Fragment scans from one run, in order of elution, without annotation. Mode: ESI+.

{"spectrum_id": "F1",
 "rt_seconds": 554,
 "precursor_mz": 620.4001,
 "data": {"101.096": 0.122, "173.098": 0.140, "246.919": 0.181, "331.946": 0.145, "389.248": 0.162, "393.971": 0.172, "413.971": 0.211, "454.274": 0.156, "455.981": 0.198, "477.981": 0.260, "539.998": 0.561, "540.994": 0.203, "558.001": 0.210, "620.401": 1.000}}

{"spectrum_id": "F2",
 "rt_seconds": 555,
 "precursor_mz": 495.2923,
 "data": {"158.962": 0.061, "160.963": 0.066, "179.078": 0.059, "184.879": 0.173, "186.892": 0.071, "224.168": 0.076, "268.256": 0.061, "338.731": 0.071, "346.787": 0.098, "357.208": 0.062, "383.327": 0.071, "492.292": 0.060, "493.225": 0.060, "495.292": 1.000}}

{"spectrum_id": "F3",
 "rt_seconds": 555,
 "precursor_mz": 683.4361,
 "data": {"172.105": 0.051, "177.111": 0.069, "349.174": 0.061, "405.234": 0.060, "418.770": 0.049, "421.238": 0.052, "431.257": 0.071, "448.286": 0.052, "547.319": 0.049, "583.857": 0.050, "648.595": 0.049, "680.755": 0.073, "681.389": 0.050, "683.432": 1.000}}

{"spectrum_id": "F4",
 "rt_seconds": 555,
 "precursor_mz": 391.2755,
 "data": {"86.095": 0.077, "120.091": 0.077, "149.020": 1.000, "150.029": 0.149, "167.027": 0.076, "167.047": 0.076, "184.886": 0.187, "185.887": 0.071, "196.013": 0.078, "246.086": 0.084, "247.057": 0.074, "264.131": 0.091, "389.245": 0.202, "391.279": 0.185}}

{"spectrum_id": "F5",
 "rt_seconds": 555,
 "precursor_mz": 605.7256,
 "data": {"233.174": 0.123, "261.128": 0.101, "297.228": 0.098, "313.201": 0.101, "322.199": 0.101, "354.201": 0.097, "403.737": 0.109, "425.242": 0.101, "461.271": 0.105, "490.297": 0.100, "505.331": 0.186, "579.341": 0.107, "603.405": 0.116, "605.723": 1.000}}

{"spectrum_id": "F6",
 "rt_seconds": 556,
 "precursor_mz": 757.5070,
 "data": {"89.061": 0.034, "117.089": 0.089, "133.086": 0.063, "175.128": 0.044, "191.120": 0.034, "233.172": 0.045, "313.188": 0.036, "389.252": 0.045, "437.230": 0.035, "563.361": 0.044, "621.401": 0.053, "679.436": 0.043, "755.439": 0.096, "757.505": 1.000}}

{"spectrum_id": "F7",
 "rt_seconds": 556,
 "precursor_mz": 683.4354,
 "data": {"103.049": 0.071, "117.093": 0.080, "175.131": 0.077, "199.084": 0.067, "287.138": 0.067, "295.162": 0.113, "331.203": 0.087, "433.264": 0.083, "462.774": 0.069, "491.296": 0.069, "531.711": 0.070, "670.381": 0.065, "673.027": 0.064, "683.434": 1.000}}

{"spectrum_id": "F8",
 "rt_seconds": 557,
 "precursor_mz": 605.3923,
 "data": {"87.044": 0.181, "89.059": 0.146, "101.064": 0.146, "101.094": 0.167, "271.149": 0.148, "284.811": 0.156, "313.188": 0.154, "359.700": 0.150, "371.238": 0.160, "389.242": 0.205, "447.290": 0.183, "449.279": 0.152, "603.414": 0.158, "605.389": 1.000}}

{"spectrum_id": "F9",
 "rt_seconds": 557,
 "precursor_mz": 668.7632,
 "data": {"89.060": 0.082, "144.081": 0.070, "166.087": 0.070, "196.110": 0.071, "233.171": 0.072, "305.153": 0.073, "403.738": 0.071, "505.328": 0.098, "511.687": 0.070, "553.313": 0.073, "609.374": 0.078, "653.157": 0.070, "662.952": 0.068, "668.761": 1.000}}

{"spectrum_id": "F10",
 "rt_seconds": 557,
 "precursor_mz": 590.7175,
 "data": {"115.072": 0.091, "147.038": 0.091, "175.136": 0.083, "283.745": 0.084, "304.945": 0.098, "352.208": 0.117, "391.227": 0.089, "439.767": 0.125, "555.350": 0.088, "575.358": 0.103, "583.416": 0.089, "588.006": 0.086, "588.424": 0.140, "590.714": 1.000}}

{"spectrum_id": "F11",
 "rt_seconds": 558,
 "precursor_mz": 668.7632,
 "data": {"184.887": 0.103, "230.150": 0.059, "262.867": 0.067, "353.195": 0.085, "431.248": 0.080, "433.270": 0.095, "447.290": 0.083, "460.293": 0.068, "505.329": 0.071, "563.365": 0.100, "584.869": 0.083, "622.444": 0.067, "665.423": 0.062, "668.761": 1.000}}

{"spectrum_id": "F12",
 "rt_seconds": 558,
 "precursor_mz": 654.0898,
 "data": {"87.045": 0.063, "117.091": 0.069, "233.185": 0.059, "238.135": 0.061, "359.213": 0.071, "361.222": 0.064, "375.229": 0.064, "389.234": 0.072, "433.261": 0.065, "477.293": 0.068, "620.595": 0.058, "621.393": 0.059, "651.735": 0.061, "654.086": 1.000}}

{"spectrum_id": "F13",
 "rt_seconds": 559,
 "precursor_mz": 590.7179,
 "data": {"252.881": 0.193, "392.715": 0.201, "395.242": 0.190, "410.759": 0.193, "438.279": 0.198, "439.263": 0.267, "455.255": 0.201, "468.267": 0.217, "496.305": 0.203, "505.330": 0.206, "555.360": 0.195, "577.374": 0.198, "588.885": 0.203, "590.713": 1.000}}

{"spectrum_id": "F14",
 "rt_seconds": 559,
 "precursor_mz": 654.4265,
 "data": {"89.060": 0.071, "108.084": 0.087, "133.088": 0.095, "146.098": 0.074, "175.132": 0.111, "244.133": 0.067, "319.183": 0.066, "331.207": 0.091, "367.728": 0.072, "407.223": 0.090, "433.236": 0.074, "535.336": 0.070, "623.380": 0.086, "654.428": 1.000}}

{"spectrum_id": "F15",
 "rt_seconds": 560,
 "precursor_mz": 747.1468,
 "data": {"117.090": 0.219, "133.080": 0.080, "175.134": 0.097, "177.113": 0.091, "233.171": 0.076, "313.199": 0.086, "331.205": 0.119, "389.249": 0.225, "447.288": 0.123, "505.326": 0.178, "563.369": 0.205, "621.408": 0.127, "622.412": 0.111, "747.148": 1.000}}

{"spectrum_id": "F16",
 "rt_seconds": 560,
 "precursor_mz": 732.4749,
 "data": {"115.075": 0.075, "117.093": 0.064, "175.129": 0.050, "195.111": 0.066, "233.173": 0.048, "349.177": 0.051, "405.255": 0.051, "439.273": 0.088, "520.318": 0.047, "541.346": 0.060, "621.405": 0.053, "625.385": 0.049, "711.440": 0.053, "732.471": 1.000}}

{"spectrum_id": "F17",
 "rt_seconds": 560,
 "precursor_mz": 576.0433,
 "data": {"89.058": 0.134, "192.068": 0.116, "274.164": 0.121, "284.919": 0.121, "359.212": 0.119, "374.226": 0.172, "398.707": 0.119, "438.278": 0.126, "456.267": 0.129, "476.795": 0.118, "505.331": 0.141, "573.265": 0.127, "573.460": 0.118, "576.041": 1.000}}

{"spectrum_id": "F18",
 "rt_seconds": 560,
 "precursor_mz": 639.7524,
 "data": {"99.090": 0.088, "115.072": 0.088, "117.090": 0.088, "133.086": 0.122, "157.118": 0.096, "162.902": 0.089, "184.890": 0.172, "284.815": 0.087, "363.191": 0.088, "389.250": 0.089, "581.349": 0.089, "627.241": 0.088, "637.392": 0.132, "639.748": 1.000}}

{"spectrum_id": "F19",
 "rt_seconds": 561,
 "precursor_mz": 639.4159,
 "data": {"108.086": 0.117, "117.088": 0.085, "175.128": 0.074, "333.186": 0.082, "373.228": 0.067, "380.226": 0.065, "389.246": 0.093, "447.289": 0.067, "625.416": 0.067, "633.431": 0.076, "634.432": 0.070, "637.176": 0.107, "637.391": 0.082, "639.418": 1.000}}

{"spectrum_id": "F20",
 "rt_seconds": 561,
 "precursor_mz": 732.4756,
 "data": {"89.060": 0.062, "115.074": 0.072, "133.086": 0.099, "166.089": 0.051, "360.197": 0.046, "361.198": 0.074, "365.335": 0.064, "373.239": 0.078, "462.277": 0.068, "484.776": 0.046, "579.373": 0.059, "683.406": 0.049, "717.839": 0.056, "732.472": 1.000}}

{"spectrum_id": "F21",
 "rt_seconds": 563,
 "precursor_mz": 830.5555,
 "data": {"117.093": 0.031, "185.110": 0.033, "245.135": 0.036, "313.190": 0.037, "363.221": 0.057, "389.259": 0.031, "403.221": 0.031, "419.259": 0.035, "563.375": 0.038, "593.384": 0.033, "737.495": 0.034, "811.511": 0.038, "825.862": 0.036, "830.556": 1.000}}

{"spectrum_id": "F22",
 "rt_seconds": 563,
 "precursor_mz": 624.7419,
 "data": {"99.080": 0.060, "184.890": 0.046, "269.935": 0.061, "317.165": 0.047, "413.969": 0.043, "415.971": 0.045, "455.981": 0.053, "475.989": 0.046, "477.987": 0.135, "539.998": 0.198, "622.024": 1.000, "622.112": 0.068, "623.023": 0.279, "624.740": 0.289}}

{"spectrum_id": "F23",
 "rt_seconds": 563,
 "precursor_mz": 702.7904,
 "data": {"87.045": 0.075, "133.085": 0.049, "173.095": 0.060, "233.811": 0.059, "271.151": 0.045, "377.209": 0.043, "432.264": 0.049, "454.271": 0.049, "477.300": 0.060, "624.397": 0.051, "654.093": 0.049, "654.761": 0.045, "700.097": 0.051, "702.788": 1.000}}

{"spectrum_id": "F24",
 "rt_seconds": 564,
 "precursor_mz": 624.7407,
 "data": {"117.091": 0.052, "284.810": 0.039, "415.968": 0.058, "447.286": 0.049, "455.981": 0.054, "475.991": 0.073, "477.982": 0.135, "478.029": 0.039, "478.988": 0.041, "540.003": 0.125, "558.012": 0.048, "622.023": 1.000, "623.027": 0.248, "624.738": 0.592}}

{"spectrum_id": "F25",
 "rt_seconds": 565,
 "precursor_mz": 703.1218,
 "data": {"117.088": 0.062, "124.086": 0.030, "133.090": 0.050, "151.089": 0.028, "184.885": 0.028, "284.815": 0.033, "389.242": 0.046, "432.768": 0.030, "463.271": 0.033, "468.301": 0.053, "483.305": 0.031, "560.358": 0.034, "650.402": 0.040, "703.124": 1.000}}

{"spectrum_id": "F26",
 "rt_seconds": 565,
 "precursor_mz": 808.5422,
 "data": {"57.927": 0.028, "99.079": 0.043, "117.088": 0.063, "232.130": 0.027, "273.181": 0.033, "397.223": 0.026, "447.282": 0.033, "448.300": 0.034, "690.972": 0.029, "735.329": 0.030, "750.847": 0.026, "756.829": 0.027, "766.490": 0.030, "808.544": 1.000}}

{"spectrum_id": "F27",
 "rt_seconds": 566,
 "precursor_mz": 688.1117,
 "data": {"117.092": 0.061, "184.884": 0.082, "333.188": 0.068, "403.250": 0.051, "429.275": 0.051, "446.278": 0.050, "449.267": 0.049, "565.867": 0.047, "651.408": 0.051, "685.409": 0.080, "685.746": 0.060, "686.092": 0.069, "686.431": 0.089, "688.111": 1.000}}

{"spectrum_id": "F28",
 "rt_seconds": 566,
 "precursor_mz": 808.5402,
 "data": {"80.946": 0.034, "117.092": 0.036, "179.112": 0.028, "186.115": 0.049, "206.136": 0.031, "237.157": 0.026, "433.276": 0.047, "563.367": 0.031, "752.176": 0.034, "752.814": 0.028, "767.145": 0.027, "797.522": 0.034, "805.562": 0.041, "808.540": 1.000}}

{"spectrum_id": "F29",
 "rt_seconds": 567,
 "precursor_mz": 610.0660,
 "data": {"115.073": 0.069, "175.130": 0.098, "313.200": 0.119, "331.205": 0.099, "342.219": 0.074, "347.193": 0.065, "352.204": 0.063, "389.246": 0.063, "435.248": 0.065, "447.286": 0.122, "493.296": 0.071, "563.362": 0.098, "596.746": 0.070, "610.061": 1.000}}

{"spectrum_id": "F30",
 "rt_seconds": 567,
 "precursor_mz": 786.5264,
 "data": {"99.079": 0.017, "117.088": 0.022, "175.133": 0.032, "186.120": 0.022, "371.231": 0.020, "389.248": 0.020, "447.287": 0.018, "563.365": 0.020, "564.370": 0.017, "621.417": 0.022, "679.457": 0.020, "766.155": 0.033, "766.492": 0.020, "786.528": 1.000}}

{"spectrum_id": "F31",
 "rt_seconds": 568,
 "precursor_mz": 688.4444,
 "data": {"89.058": 0.047, "157.121": 0.047, "389.247": 0.029, "445.270": 0.035, "447.282": 0.048, "469.279": 0.040, "505.319": 0.035, "518.881": 0.031, "553.312": 0.033, "591.357": 0.032, "607.391": 0.031, "683.405": 0.068, "686.445": 0.029, "688.443": 1.000}}

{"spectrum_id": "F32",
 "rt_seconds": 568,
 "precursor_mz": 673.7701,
 "data": {"99.079": 0.045, "284.812": 0.050, "351.215": 0.068, "433.271": 0.042, "438.277": 0.058, "447.275": 0.077, "461.294": 0.049, "468.282": 0.046, "565.341": 0.045, "577.346": 0.045, "621.402": 0.047, "671.436": 0.058, "672.178": 0.072, "673.770": 1.000}}

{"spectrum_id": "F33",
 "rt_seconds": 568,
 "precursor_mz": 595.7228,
 "data": {"108.084": 0.060, "115.079": 0.066, "158.964": 0.075, "233.176": 0.073, "317.193": 0.060, "371.237": 0.077, "389.245": 0.066, "391.226": 0.065, "405.245": 0.064, "431.770": 0.061, "446.773": 0.068, "448.287": 0.062, "563.365": 0.060, "595.720": 1.000}}

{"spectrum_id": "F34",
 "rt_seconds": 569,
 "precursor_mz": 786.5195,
 "data": {"99.076": 0.016, "117.088": 0.021, "157.120": 0.014, "175.132": 0.017, "215.137": 0.023, "371.228": 0.017, "389.238": 0.039, "447.279": 0.037, "505.322": 0.046, "564.363": 0.015, "621.400": 0.016, "766.156": 0.019, "766.820": 0.020, "786.519": 1.000}}

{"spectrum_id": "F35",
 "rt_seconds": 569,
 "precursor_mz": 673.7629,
 "data": {"103.034": 0.043, "117.089": 0.073, "175.132": 0.044, "177.108": 0.050, "343.209": 0.037, "377.204": 0.038, "386.233": 0.038, "389.245": 0.049, "409.257": 0.038, "432.269": 0.045, "439.254": 0.045, "453.276": 0.055, "476.288": 0.050, "673.763": 1.000}}

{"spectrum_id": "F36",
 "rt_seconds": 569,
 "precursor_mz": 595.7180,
 "data": {"97.063": 0.062, "103.036": 0.097, "184.885": 0.071, "313.190": 0.062, "321.184": 0.062, "389.248": 0.111, "400.319": 0.062, "405.240": 0.066, "433.264": 0.062, "446.266": 0.074, "447.284": 0.100, "489.299": 0.074, "545.349": 0.062, "595.716": 1.000}}

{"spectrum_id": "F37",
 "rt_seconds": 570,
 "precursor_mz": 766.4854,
 "data": {"108.088": 0.103, "188.100": 0.080, "233.172": 0.089, "375.207": 0.111, "454.280": 0.057, "462.293": 0.049, "469.280": 0.048, "475.795": 0.076, "483.300": 0.089, "643.750": 0.050, "706.796": 0.076, "723.463": 0.051, "764.979": 0.050, "766.487": 1.000}}

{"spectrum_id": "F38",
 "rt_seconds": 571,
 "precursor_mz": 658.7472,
 "data": {"115.071": 0.052, "133.081": 0.040, "206.134": 0.040, "217.104": 0.046, "361.205": 0.047, "402.230": 0.051, "447.278": 0.044, "475.281": 0.043, "505.311": 0.085, "548.329": 0.054, "581.344": 0.045, "639.368": 0.041, "656.401": 0.040, "658.744": 1.000}}

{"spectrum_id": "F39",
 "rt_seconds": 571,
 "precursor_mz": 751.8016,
 "data": {"89.057": 0.061, "151.083": 0.058, "157.114": 0.057, "173.081": 0.038, "185.115": 0.037, "323.182": 0.046, "374.223": 0.038, "377.202": 0.046, "418.233": 0.040, "476.269": 0.037, "521.308": 0.042, "697.416": 0.041, "697.760": 0.072, "751.798": 1.000}}

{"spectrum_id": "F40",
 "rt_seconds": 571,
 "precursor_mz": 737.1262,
 "data": {"144.073": 0.048, "233.170": 0.042, "331.179": 0.036, "351.193": 0.043, "363.181": 0.062, "388.229": 0.036, "452.238": 0.036, "454.258": 0.050, "461.270": 0.040, "681.396": 0.037, "683.090": 0.036, "695.428": 0.061, "720.452": 0.035, "737.124": 1.000}}

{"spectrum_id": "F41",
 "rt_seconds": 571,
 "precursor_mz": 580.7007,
 "data": {"89.059": 0.064, "186.117": 0.067, "233.171": 0.063, "292.219": 0.066, "347.188": 0.092, "371.222": 0.106, "379.937": 0.063, "389.233": 0.139, "406.193": 0.066, "491.306": 0.089, "505.318": 0.098, "518.385": 0.068, "575.379": 0.065, "580.700": 1.000}}

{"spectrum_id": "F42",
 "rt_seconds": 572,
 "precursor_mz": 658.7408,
 "data": {"117.085": 0.042, "133.080": 0.036, "157.113": 0.049, "233.161": 0.036, "305.144": 0.027, "363.180": 0.027, "366.188": 0.030, "425.234": 0.029, "454.262": 0.029, "483.277": 0.028, "505.317": 0.028, "512.310": 0.028, "563.349": 0.031, "658.739": 1.000}}

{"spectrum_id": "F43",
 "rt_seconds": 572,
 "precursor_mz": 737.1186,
 "data": {"117.088": 0.039, "157.117": 0.031, "360.185": 0.040, "382.207": 0.035, "396.215": 0.032, "419.241": 0.040, "425.238": 0.040, "469.267": 0.039, "475.778": 0.035, "483.278": 0.043, "498.276": 0.035, "505.807": 0.038, "512.797": 0.033, "737.118": 1.000}}

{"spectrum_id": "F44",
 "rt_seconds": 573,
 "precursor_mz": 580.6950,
 "data": {"117.088": 0.101, "175.122": 0.099, "186.127": 0.072, "255.050": 0.080, "303.168": 0.087, "359.169": 0.073, "361.200": 0.094, "409.240": 0.072, "447.280": 0.090, "483.249": 0.079, "505.311": 0.084, "540.296": 0.088, "569.358": 0.084, "580.694": 1.000}}

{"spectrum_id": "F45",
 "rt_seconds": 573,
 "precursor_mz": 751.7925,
 "data": {"177.112": 0.055, "210.115": 0.053, "233.162": 0.084, "433.255": 0.060, "439.740": 0.055, "461.258": 0.059, "513.796": 0.052, "541.317": 0.052, "621.397": 0.077, "692.756": 0.072, "709.421": 0.072, "738.474": 0.053, "748.848": 0.054, "751.796": 1.000}}

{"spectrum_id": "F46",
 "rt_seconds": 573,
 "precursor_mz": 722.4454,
 "data": {"233.160": 0.035, "347.193": 0.049, "367.200": 0.032, "377.204": 0.027, "407.205": 0.026, "421.221": 0.027, "446.256": 0.030, "454.271": 0.029, "505.285": 0.027, "527.287": 0.029, "579.375": 0.032, "613.881": 0.030, "674.078": 0.034, "722.443": 1.000}}

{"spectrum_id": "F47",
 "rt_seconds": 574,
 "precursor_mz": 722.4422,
 "data": {"89.054": 0.041, "117.085": 0.050, "151.076": 0.045, "390.207": 0.041, "395.712": 0.051, "407.210": 0.039, "432.240": 0.036, "469.259": 0.042, "491.279": 0.038, "540.821": 0.039, "711.431": 0.046, "719.942": 0.039, "720.083": 0.036, "722.442": 1.000}}

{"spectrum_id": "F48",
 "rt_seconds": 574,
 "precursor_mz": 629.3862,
 "data": {"109.072": 0.061, "158.958": 0.097, "177.104": 0.067, "214.127": 0.061, "287.161": 0.062, "375.204": 0.076, "388.226": 0.061, "445.259": 0.061, "447.274": 0.065, "505.307": 0.079, "563.344": 0.076, "572.324": 0.077, "627.881": 0.136, "629.387": 1.000}}

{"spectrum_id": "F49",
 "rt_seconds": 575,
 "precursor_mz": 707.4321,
 "data": {"99.078": 0.071, "115.067": 0.068, "117.083": 0.074, "133.079": 0.097, "184.883": 0.061, "352.192": 0.098, "388.218": 0.081, "417.740": 0.067, "468.267": 0.098, "541.813": 0.055, "659.084": 0.097, "705.073": 0.093, "705.781": 0.068, "707.429": 1.000}}

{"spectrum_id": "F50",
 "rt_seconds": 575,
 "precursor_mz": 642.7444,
 "data": {"133.085": 0.833, "180.092": 0.693, "184.877": 0.793, "186.114": 0.659, "313.184": 0.776, "351.206": 0.827, "377.189": 0.765, "438.264": 0.659, "447.267": 0.860, "461.264": 0.687, "503.291": 0.838, "507.295": 0.654, "519.801": 1.000, "606.386": 0.670}}

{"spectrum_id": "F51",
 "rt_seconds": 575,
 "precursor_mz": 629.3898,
 "data": {"108.080": 0.053, "166.131": 0.038, "175.122": 0.037, "215.132": 0.052, "255.142": 0.043, "313.175": 0.042, "323.167": 0.046, "333.176": 0.055, "448.273": 0.055, "498.784": 0.038, "507.285": 0.046, "621.389": 0.040, "627.880": 0.046, "629.386": 1.000}}

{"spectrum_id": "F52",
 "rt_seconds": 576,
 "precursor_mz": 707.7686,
 "data": {"175.122": 0.037, "188.095": 0.036, "238.141": 0.036, "352.195": 0.038, "361.160": 0.033, "389.222": 0.042, "405.227": 0.037, "439.753": 0.047, "446.252": 0.037, "447.256": 0.034, "454.255": 0.038, "505.315": 0.042, "659.409": 0.049, "707.767": 1.000}}

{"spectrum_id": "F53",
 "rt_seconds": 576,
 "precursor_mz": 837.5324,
 "data": {"115.072": 0.041, "117.085": 0.058, "175.126": 0.033, "327.211": 0.032, "447.277": 0.031, "491.294": 0.033, "505.307": 0.043, "549.327": 0.032, "665.417": 0.040, "785.486": 0.051, "814.841": 0.046, "815.498": 0.031, "815.832": 0.036, "837.530": 1.000}}

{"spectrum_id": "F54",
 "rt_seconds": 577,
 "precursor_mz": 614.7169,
 "data": {"79.062": 0.113, "133.081": 0.121, "157.104": 0.125, "175.125": 0.103, "177.108": 0.099, "184.882": 0.116, "389.230": 0.133, "391.221": 0.130, "447.264": 0.099, "461.263": 0.098, "477.296": 0.099, "505.307": 0.132, "579.351": 0.180, "614.716": 1.000}}

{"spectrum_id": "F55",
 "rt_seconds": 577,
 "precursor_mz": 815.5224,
 "data": {"175.125": 0.027, "215.139": 0.028, "233.163": 0.023, "313.184": 0.018, "389.235": 0.042, "447.272": 0.028, "505.312": 0.038, "563.350": 0.041, "564.351": 0.023, "680.433": 0.026, "722.450": 0.021, "737.470": 0.036, "795.526": 0.021, "815.523": 1.000}}

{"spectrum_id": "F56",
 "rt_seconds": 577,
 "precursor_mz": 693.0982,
 "data": {"117.084": 0.046, "133.080": 0.036, "157.115": 0.036, "190.894": 0.044, "303.160": 0.034, "389.237": 0.039, "419.235": 0.036, "424.246": 0.035, "453.767": 0.033, "463.268": 0.038, "504.808": 0.035, "551.320": 0.040, "644.405": 0.034, "693.095": 1.000}}

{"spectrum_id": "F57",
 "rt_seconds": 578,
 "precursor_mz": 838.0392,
 "data": {"331.209": 0.031, "362.910": 0.029, "409.252": 0.048, "433.263": 0.033, "438.276": 0.031, "505.308": 0.043, "506.318": 0.030, "525.319": 0.031, "554.331": 0.041, "708.767": 0.036, "785.484": 0.057, "785.815": 0.074, "836.526": 0.047, "838.039": 1.000}}

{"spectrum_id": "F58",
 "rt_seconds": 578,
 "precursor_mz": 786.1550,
 "data": {"115.071": 0.068, "117.088": 0.123, "157.113": 0.064, "175.129": 0.088, "188.093": 0.097, "447.757": 0.105, "449.247": 0.060, "462.263": 0.056, "512.306": 0.060, "541.306": 0.064, "542.782": 0.060, "643.405": 0.059, "737.447": 0.086, "786.149": 1.000}}

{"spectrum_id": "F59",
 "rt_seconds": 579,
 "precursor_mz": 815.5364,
 "data": {"117.088": 0.017, "175.129": 0.029, "186.123": 0.017, "273.182": 0.020, "447.280": 0.021, "505.322": 0.025, "563.352": 0.024, "679.442": 0.019, "737.482": 0.021, "770.802": 0.018, "771.151": 0.039, "771.486": 0.016, "795.516": 0.015, "815.536": 1.000}}

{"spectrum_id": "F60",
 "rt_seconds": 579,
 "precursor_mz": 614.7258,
 "data": {"108.083": 0.049, "117.088": 0.033, "157.119": 0.034, "175.130": 0.038, "191.122": 0.044, "371.241": 0.033, "447.276": 0.072, "463.274": 0.040, "477.285": 0.037, "487.316": 0.032, "505.314": 0.049, "563.357": 0.032, "591.373": 0.033, "614.727": 1.000}}

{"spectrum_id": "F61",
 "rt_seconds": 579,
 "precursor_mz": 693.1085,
 "data": {"87.045": 0.029, "115.073": 0.027, "233.166": 0.040, "315.194": 0.027, "367.203": 0.028, "373.241": 0.028, "402.242": 0.026, "407.225": 0.025, "446.274": 0.026, "525.324": 0.027, "563.352": 0.030, "591.354": 0.025, "680.445": 0.026, "693.106": 1.000}}

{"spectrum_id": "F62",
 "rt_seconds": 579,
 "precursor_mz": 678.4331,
 "data": {"157.118": 0.080, "174.036": 0.042, "233.169": 0.057, "347.198": 0.047, "375.229": 0.069, "478.288": 0.049, "565.336": 0.043, "630.092": 0.050, "637.388": 0.042, "675.421": 0.079, "675.658": 0.096, "675.917": 0.088, "676.412": 0.061, "678.430": 1.000}}

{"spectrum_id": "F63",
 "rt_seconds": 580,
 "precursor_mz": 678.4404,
 "data": {"115.074": 0.043, "344.220": 0.041, "367.227": 0.041, "371.215": 0.030, "389.246": 0.028, "417.246": 0.029, "435.248": 0.029, "447.279": 0.028, "565.351": 0.037, "637.404": 0.030, "661.445": 0.033, "675.672": 0.038, "676.178": 0.035, "678.439": 1.000}}

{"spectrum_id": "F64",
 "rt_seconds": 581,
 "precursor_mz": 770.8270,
 "data": {"285.811": 0.058, "347.201": 0.052, "359.210": 0.050, "391.225": 0.049, "393.198": 0.049, "403.741": 0.061, "439.265": 0.062, "447.279": 0.056, "513.320": 0.053, "519.322": 0.055, "563.351": 0.054, "565.350": 0.051, "722.796": 0.056, "770.827": 1.000}}

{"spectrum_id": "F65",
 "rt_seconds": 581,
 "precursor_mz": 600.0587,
 "data": {"89.063": 0.055, "175.134": 0.100, "206.132": 0.064, "255.159": 0.060, "289.159": 0.059, "371.242": 0.067, "389.245": 0.108, "447.291": 0.071, "448.283": 0.070, "492.309": 0.061, "505.322": 0.135, "540.331": 0.072, "569.360": 0.069, "600.057": 1.000}}

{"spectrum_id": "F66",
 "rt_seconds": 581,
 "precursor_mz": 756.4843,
 "data": {"89.058": 0.048, "115.075": 0.041, "133.084": 0.069, "144.076": 0.062, "151.084": 0.057, "188.105": 0.050, "403.748": 0.048, "405.240": 0.051, "418.247": 0.050, "504.320": 0.063, "519.820": 0.042, "548.336": 0.049, "702.460": 0.051, "756.487": 1.000}}

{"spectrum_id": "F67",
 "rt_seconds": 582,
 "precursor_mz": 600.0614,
 "data": {"115.074": 0.071, "186.125": 0.034, "233.137": 0.034, "313.194": 0.035, "361.211": 0.059, "402.247": 0.042, "415.751": 0.046, "424.244": 0.038, "447.290": 0.061, "489.313": 0.035, "489.813": 0.045, "549.354": 0.039, "563.375": 0.063, "600.059": 1.000}}

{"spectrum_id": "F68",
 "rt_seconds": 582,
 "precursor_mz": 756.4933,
 "data": {"133.081": 0.030, "291.206": 0.029, "352.209": 0.049, "360.212": 0.035, "432.260": 0.030, "446.800": 0.028, "454.777": 0.029, "463.285": 0.032, "498.324": 0.033, "527.329": 0.028, "548.336": 0.030, "695.444": 0.045, "753.473": 0.030, "756.491": 1.000}}

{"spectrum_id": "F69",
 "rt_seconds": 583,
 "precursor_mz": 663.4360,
 "data": {"157.120": 0.039, "333.181": 0.035, "347.207": 0.034, "381.227": 0.048, "388.243": 0.039, "389.250": 0.077, "401.243": 0.034, "402.760": 0.041, "424.269": 0.038, "435.253": 0.053, "437.271": 0.040, "482.306": 0.037, "507.315": 0.036, "663.434": 1.000}}

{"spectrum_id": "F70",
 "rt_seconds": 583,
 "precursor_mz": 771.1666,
 "data": {"261.124": 0.055, "263.184": 0.052, "346.187": 0.064, "395.763": 0.046, "445.273": 0.049, "578.876": 0.048, "593.381": 0.062, "622.400": 0.052, "715.756": 0.065, "722.466": 0.061, "727.146": 0.046, "750.199": 0.047, "754.502": 0.058, "771.166": 1.000}}

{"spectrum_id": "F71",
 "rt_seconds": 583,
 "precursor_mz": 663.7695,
 "data": {"99.078": 0.027, "133.088": 0.032, "389.250": 0.024, "395.254": 0.026, "403.245": 0.023, "405.235": 0.024, "417.264": 0.037, "447.286": 0.050, "505.331": 0.028, "525.339": 0.024, "549.354": 0.026, "563.371": 0.033, "632.135": 0.024, "663.768": 1.000}}

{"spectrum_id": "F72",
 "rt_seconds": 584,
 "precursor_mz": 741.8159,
 "data": {"133.084": 0.033, "157.123": 0.030, "293.156": 0.032, "389.229": 0.028, "403.768": 0.029, "416.250": 0.035, "425.757": 0.043, "433.262": 0.028, "439.783": 0.027, "447.279": 0.028, "483.794": 0.041, "681.436": 0.032, "739.478": 0.030, "741.816": 1.000}}

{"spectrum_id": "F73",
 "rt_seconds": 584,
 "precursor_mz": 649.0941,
 "data": {"87.045": 0.100, "89.073": 0.057, "108.085": 0.083, "117.090": 0.104, "233.172": 0.073, "343.212": 0.053, "395.244": 0.059, "419.267": 0.066, "489.316": 0.053, "491.317": 0.083, "504.320": 0.073, "505.330": 0.066, "551.334": 0.057, "649.094": 1.000}}

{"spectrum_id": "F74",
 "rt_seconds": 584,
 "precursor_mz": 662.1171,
 "data": {"115.075": 0.761, "117.090": 0.605, "166.127": 0.587, "186.121": 0.807, "363.208": 0.504, "389.252": 0.537, "410.740": 0.550, "433.283": 0.784, "447.288": 0.958, "461.784": 0.688, "490.294": 0.761, "505.325": 0.550, "563.367": 0.564, "659.423": 1.000}}

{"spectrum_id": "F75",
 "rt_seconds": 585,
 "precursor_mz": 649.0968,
 "data": {"99.079": 0.044, "117.090": 0.057, "175.134": 0.038, "347.211": 0.033, "405.247": 0.035, "435.254": 0.041, "447.286": 0.067, "453.288": 0.035, "460.302": 0.041, "575.372": 0.033, "631.661": 0.038, "645.187": 0.038, "647.465": 0.039, "649.094": 1.000}}

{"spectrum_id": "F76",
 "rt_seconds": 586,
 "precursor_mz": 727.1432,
 "data": {"115.075": 0.028, "117.093": 0.029, "366.719": 0.024, "377.209": 0.034, "396.230": 0.026, "405.250": 0.032, "417.260": 0.028, "435.279": 0.024, "445.268": 0.022, "449.271": 0.023, "454.296": 0.031, "535.339": 0.026, "593.398": 0.022, "727.142": 1.000}}

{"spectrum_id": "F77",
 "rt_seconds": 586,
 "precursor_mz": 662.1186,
 "data": {"117.091": 0.691, "157.123": 0.641, "345.200": 0.553, "403.250": 0.702, "417.251": 0.569, "429.282": 0.557, "432.262": 0.573, "447.290": 1.000, "461.284": 0.782, "479.271": 0.546, "505.327": 0.611, "563.376": 0.634, "659.091": 0.683, "660.573": 0.519}}

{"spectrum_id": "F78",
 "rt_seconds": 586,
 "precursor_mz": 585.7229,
 "data": {"255.154": 0.074, "272.918": 0.058, "292.160": 0.058, "361.214": 0.086, "375.240": 0.066, "387.248": 0.060, "431.267": 0.088, "447.306": 0.094, "460.784": 0.056, "468.291": 0.060, "538.352": 0.056, "549.349": 0.072, "584.123": 0.073, "585.721": 1.000}}

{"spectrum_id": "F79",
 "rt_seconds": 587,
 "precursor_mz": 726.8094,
 "data": {"99.081": 0.050, "115.075": 0.043, "133.085": 0.055, "151.084": 0.041, "175.136": 0.043, "375.236": 0.039, "433.279": 0.036, "447.284": 0.041, "453.290": 0.034, "477.298": 0.034, "482.802": 0.034, "483.296": 0.055, "690.473": 0.040, "726.809": 1.000}}

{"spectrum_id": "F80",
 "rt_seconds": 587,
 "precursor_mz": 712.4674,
 "data": {"99.082": 0.048, "175.135": 0.046, "410.247": 0.052, "417.264": 0.040, "439.274": 0.032, "453.282": 0.048, "454.274": 0.032, "535.347": 0.037, "565.352": 0.037, "653.416": 0.030, "663.456": 0.035, "695.438": 0.031, "709.451": 0.031, "712.468": 1.000}}

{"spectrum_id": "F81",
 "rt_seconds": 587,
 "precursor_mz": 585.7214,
 "data": {"99.080": 0.045, "115.074": 0.094, "117.093": 0.055, "233.165": 0.046, "284.813": 0.073, "342.727": 0.058, "389.249": 0.065, "393.237": 0.049, "418.237": 0.052, "433.273": 0.065, "447.283": 0.064, "467.293": 0.046, "469.294": 0.058, "585.722": 1.000}}

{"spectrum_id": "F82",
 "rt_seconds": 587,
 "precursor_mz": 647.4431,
 "data": {"117.088": 0.700, "133.085": 0.761, "233.172": 0.603, "389.245": 0.968, "391.225": 0.684, "409.265": 0.575, "409.762": 0.620, "447.294": 1.000, "453.285": 0.571, "497.309": 0.546, "563.365": 0.765, "621.416": 0.757, "622.411": 0.510, "643.757": 0.583}}

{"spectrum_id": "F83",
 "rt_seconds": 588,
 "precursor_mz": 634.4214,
 "data": {"108.085": 0.048, "115.074": 0.040, "117.090": 0.039, "233.173": 0.046, "342.215": 0.042, "389.243": 0.062, "405.244": 0.049, "409.258": 0.043, "475.307": 0.053, "579.379": 0.044, "621.416": 0.040, "631.647": 0.039, "632.917": 0.040, "634.417": 1.000}}

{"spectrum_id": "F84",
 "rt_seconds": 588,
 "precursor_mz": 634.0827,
 "data": {"87.043": 0.028, "233.172": 0.027, "329.190": 0.027, "351.223": 0.027, "359.215": 0.028, "388.245": 0.036, "389.244": 0.057, "417.255": 0.047, "463.286": 0.032, "563.374": 0.032, "620.648": 0.032, "631.645": 0.036, "631.911": 0.033, "634.081": 1.000}}

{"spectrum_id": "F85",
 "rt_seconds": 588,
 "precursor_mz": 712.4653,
 "data": {"99.082": 0.025, "194.117": 0.022, "233.171": 0.024, "389.238": 0.022, "391.234": 0.030, "491.328": 0.023, "497.321": 0.024, "526.339": 0.023, "534.328": 0.024, "621.390": 0.022, "633.408": 0.025, "679.442": 0.025, "709.800": 0.025, "712.467": 1.000}}

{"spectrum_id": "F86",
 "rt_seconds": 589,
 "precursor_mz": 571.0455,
 "data": {"115.073": 0.078, "147.089": 0.082, "157.127": 0.077, "184.890": 0.089, "313.204": 0.092, "331.203": 0.087, "351.227": 0.083, "389.247": 0.100, "390.246": 0.087, "409.805": 0.076, "496.306": 0.075, "496.828": 0.078, "569.396": 0.108, "571.045": 1.000}}

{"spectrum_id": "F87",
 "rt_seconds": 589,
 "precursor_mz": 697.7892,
 "data": {"89.061": 0.028, "117.089": 0.033, "147.100": 0.044, "157.124": 0.033, "388.232": 0.034, "417.260": 0.033, "461.270": 0.044, "463.278": 0.049, "505.314": 0.030, "637.418": 0.028, "648.760": 0.029, "678.442": 0.031, "695.438": 0.035, "697.787": 1.000}}

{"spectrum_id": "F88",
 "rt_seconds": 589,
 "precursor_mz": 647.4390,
 "data": {"157.120": 0.567, "333.189": 0.451, "342.213": 0.415, "352.206": 0.422, "391.231": 0.418, "439.776": 0.466, "447.289": 0.418, "468.291": 0.447, "496.824": 0.426, "505.327": 0.884, "563.367": 0.520, "622.410": 0.418, "644.075": 1.000, "647.429": 0.451}}

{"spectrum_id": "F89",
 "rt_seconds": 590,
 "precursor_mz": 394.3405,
 "data": {"120.088": 0.006, "133.084": 0.006, "134.095": 0.171, "135.098": 0.029, "148.108": 0.006, "149.111": 0.007, "158.963": 0.009, "184.889": 0.007, "313.201": 0.006, "322.248": 0.034, "323.254": 0.047, "324.259": 0.014, "355.242": 0.012, "394.341": 1.000}}

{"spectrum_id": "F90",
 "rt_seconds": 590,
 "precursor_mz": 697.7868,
 "data": {"115.074": 0.026, "117.088": 0.029, "133.082": 0.034, "361.217": 0.039, "405.235": 0.036, "424.272": 0.028, "447.285": 0.026, "453.287": 0.031, "463.279": 0.027, "468.278": 0.027, "648.759": 0.033, "649.423": 0.031, "677.429": 0.031, "697.787": 1.000}}

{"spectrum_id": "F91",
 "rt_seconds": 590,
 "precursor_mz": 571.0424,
 "data": {"106.067": 0.056, "162.992": 0.054, "255.235": 0.060, "259.051": 0.056, "268.175": 0.059, "287.838": 0.069, "312.322": 0.086, "313.186": 0.055, "342.773": 0.055, "390.212": 0.055, "447.287": 0.098, "524.338": 0.070, "569.304": 0.069, "571.041": 1.000}}

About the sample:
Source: Mus musculus
Acquired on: maXis
This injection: time: day of treatment: d5; treatment: drinking water only (control); treatment stage: Treatment; material: feces; method: C18 reverse phase, positive ESI LC-MS/MS
Accession: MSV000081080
